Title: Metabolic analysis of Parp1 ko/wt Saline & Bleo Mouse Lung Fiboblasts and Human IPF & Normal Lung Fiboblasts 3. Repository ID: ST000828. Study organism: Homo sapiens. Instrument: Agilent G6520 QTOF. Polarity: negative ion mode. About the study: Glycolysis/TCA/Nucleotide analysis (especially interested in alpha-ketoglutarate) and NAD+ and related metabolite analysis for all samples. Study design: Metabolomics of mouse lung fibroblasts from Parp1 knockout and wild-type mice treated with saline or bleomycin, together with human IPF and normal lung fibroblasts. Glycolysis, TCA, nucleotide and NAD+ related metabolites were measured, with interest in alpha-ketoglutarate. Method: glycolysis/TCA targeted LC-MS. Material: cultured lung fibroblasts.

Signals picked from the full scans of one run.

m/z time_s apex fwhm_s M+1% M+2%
345.087 622 9.9e2 32 - -
728.994 622 8.7e2 65 - -
417.073 622 7.0e2 75 - -
174.989 623 8.7e2 9 - -
192.959 623 5.1e2 13 - -
209.935 624 5.5e2 8 - -
305.021 625 1.0e3 22 - -
223.019 625 9.3e2 5 - -
693.974 625 8.7e2 13 - -
183.005 625 7.0e2 15 - -
257.924 625 6.1e2 45 - -
387.022 625 5.0e2 7 - -
195.028 625 5.0e2 13 - -
187.096 626 5.8e2 10 - -
423.092 626 5.4e2 26 - -
303.230 626 5.0e2 23 - -
365.027 627 4.6e2 12 - -
177.040 631 6.8e2 4 - -
249.972 631 4.9e2 9 - -
174.989 634 6.0e2 14 - -
223.021 634 5.3e2 10 - -
332.914 635 7.4e2 44 - -
92.928 635 6.4e2 93 - -
194.905 635 6.0e2 9 - -
311.165 636 5.0e2 7 - -
286.098 636 4.8e2 10 - -
199.169 637 8.3e2 48 - -
129.091 637 7.7e2 17 - -
269.245 637 5.7e2 7 - -
314.908 637 5.4e2 8 - -
325.018 638 7.1e2 33 - -
387.023 638 5.5e2 13 - -
249.974 638 4.9e2 22 - -
271.157 639 6.3e2 31 - -
909.060 640 5.3e2 16 - -
305.248 640 4.6e2 12 - -
286.910 641 9.0e2 20 - -
208.071 641 8.5e2 75 - -
271.087 642 6.2e2 6 - -
279.231 643 6.6e2 42 - -
316.063 644 5.0e2 12 - -
262.059 645 5.3e2 7 - -
253.216 646 8.6e2 49 - -
423.088 646 6.4e2 8 - -
227.203 647 9.2e2 11 - -
271.083 647 5.6e2 16 - -
209.071 647 4.7e2 9 - -
387.019 650 7.1e2 17 - -
195.807 650 4.6e2 13 - -
209.934 651 5.2e2 11 - -
985.000 651 4.9e2 8 - -
211.062 651 4.8e2 7 - -
121.031 652 1.0e3 56 - -
241.218 652 9.8e2 8 - -
286.907 652 8.0e2 4 - -
882.018 652 5.2e2 11 - -
388.130 652 4.8e2 11 - -
223.021 653 9.3e2 43 - -
130.088 653 7.1e2 13 - -
709.944 653 7.0e2 40 - -
276.048 653 6.5e2 6 - -
187.095 653 6.4e2 15 - -
183.004 653 4.5e2 25 - -
250.039 655 7.1e2 10 - -
347.008 655 5.5e2 32 - -
755.982 656 9.2e2 55 - -
177.039 656 5.8e2 22 - -
271.155 657 5.8e2 18 - -
195.032 657 5.0e2 5 - -
603.953 657 4.6e2 7 - -
286.912 658 9.5e2 21 - -
195.812 658 6.7e2 20 - -
960.997 658 5.2e2 19 - -
423.091 659 5.7e2 30 - -
201.034 661 8.6e2 12 - -
199.170 661 5.9e2 11 - -
293.178 661 4.8e2 10 - -
882.030 661 4.8e2 5 - -
365.028 661 4.6e2 17 - -
969.007 662 5.9e2 10 - -
339.026 662 5.2e2 28 - -
329.093 663 4.8e2 13 - -
325.010 664 6.8e2 11 - -
311.169 664 4.6e2 5 - -
269.245 665 6.1e2 22 - -
693.970 666 8.0e2 51 - -
208.073 666 7.1e2 11 - -
968.997 666 6.2e2 37 - -
194.906 666 4.6e2 16 - -
171.100 667 6.7e2 55 - -
174.952 667 6.7e2 40 - -
116.072 667 4.9e2 71 - -
271.159 667 4.6e2 11 - -
1007.993 668 5.9e2 59 - -
174.989 669 5.3e2 20 - -
227.201 670 1.0e3 46 - -
325.019 670 6.8e2 4 - -
249.973 671 4.8e2 12 - -
882.020 672 5.7e2 15 - -
994.028 672 5.0e2 46 - -
